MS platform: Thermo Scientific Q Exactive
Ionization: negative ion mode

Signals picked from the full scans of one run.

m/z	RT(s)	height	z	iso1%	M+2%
200.067	800	1.9e5	-	-	-
374.094	800	1.5e5	-	-	-
165.040	800	1.4e5	-	-	-
237.109	800	1.3e5	-	-	-
334.063	800	1.3e5	-	-	-
302.045	801	4.2e5	1	10	12
203.023	801	3.3e5	-	-	-
202.026	801	2.3e5	-	-	-
119.048	801	1.6e5	-	-	-
260.062	801	1.3e5	-	-	-
141.070	801	1.2e5	-	-	-
247.990	801	1.1e5	-	-	-
273.052	802	3.4e5	-	-	-
115.040	803	7.1e5	-	-	-
118.092	803	4.3e5	1	6	-
132.868	803	3.8e5	-	-	-
231.098	803	3.4e5	-	-	-
145.050	803	3.3e5	-	-	-
134.865	803	2.2e5	-	-	-
114.936	803	2.1e5	-	-	-
148.991	803	2.0e5	-	-	-
207.080	803	1.6e5	-	-	-
224.803	803	1.2e5	-	-	-
115.920	803	1.1e5	-	-	-
308.098	804	5.0e5	1	16	-
202.072	804	4.1e5	1	14	-
116.928	804	2.3e5	-	-	-
311.108	804	1.5e5	-	-	-
207.073	804	1.4e5	-	-	-
194.906	804	1.1e5	-	-	-
220.119	804	1.1e5	-	-	-
136.863	804	1.1e5	-	-	-
86.024	807	1.8e5	-	-	-
136.991	807	1.1e5	-	-	-
273.034	807	1.1e5	-	-	-
170.046	808	4.9e5	-	-	-
171.066	808	1.3e5	-	-	-
100.077	808	1.3e5	-	-	-
134.894	809	5.6e5	-	-	-
286.124	809	1.8e5	-	-	-
316.140	809	1.6e5	-	-	-
286.102	809	1.1e5	-	-	-
168.103	809	1.1e5	-	-	-
256.082	810	5.9e5	1	13	-
99.009	810	3.4e5	-	-	-
302.124	810	2.0e5	-	-	-
138.970	810	1.4e5	-	-	-
187.976	810	1.3e5	-	-	-
275.113	810	1.2e5	-	-	-
140.035	810	1.2e5	-	-	-
189.088	810	1.1e5	-	-	-
784.149	811	8.6e5	1	30	8
250.992	811	7.5e5	1	7	-
336.050	811	2.6e5	-	-	-
259.057	811	1.9e5	-	-	-
193.065	811	1.5e5	-	-	-
94.972	811	1.3e5	-	-	-
347.103	812	8.4e5	1	13	-
174.040	812	5.3e5	-	-	-
355.018	812	4.1e5	-	-	-
92.975	812	3.5e5	-	-	-
231.062	812	3.4e5	-	-	-
313.113	812	3.0e5	-	-	-
130.998	812	2.8e5	-	-	-
103.040	812	2.6e5	-	-	-
74.004	812	2.4e5	-	-	-
457.070	812	2.0e5	-	-	-
116.978	812	1.8e5	-	-	-
324.050	812	1.7e5	-	-	-
85.029	812	1.4e5	-	-	-
156.027	812	1.4e5	-	-	-
522.026	812	1.2e5	-	-	-
208.057	812	1.2e5	-	-	-
191.056	812	1.1e5	-	-	-
367.056	813	7.2e5	1	10	-
471.082	813	4.9e5	1	22	-
227.065	813	3.9e5	-	-	-
177.040	813	3.4e5	-	-	-
74.004	813	2.3e5	-	-	-
290.124	813	2.2e5	-	-	-
191.019	813	1.9e5	-	-	-
135.030	813	1.8e5	-	-	-
258.072	813	1.7e5	-	-	-
260.070	813	1.6e5	-	-	-
286.050	813	1.5e5	-	-	-
167.011	813	1.4e5	-	-	-
291.131	813	1.3e5	-	-	-
156.030	813	1.3e5	-	-	-
167.043	813	1.1e5	-	-	-
555.977	815	6.4e5	1	32	42
664.116	815	4.6e5	1	24	-
261.072	815	1.9e5	-	-	-
314.097	815	1.6e5	-	-	-
160.025	815	1.2e5	-	-	-
285.084	815	1.1e5	-	-	-
244.113	816	9.1e5	-	-	-
136.024	816	5.8e5	-	-	-
249.055	816	5.4e5	-	-	-
166.082	816	4.3e5	-	-	-
125.035	816	2.1e5	-	-	-
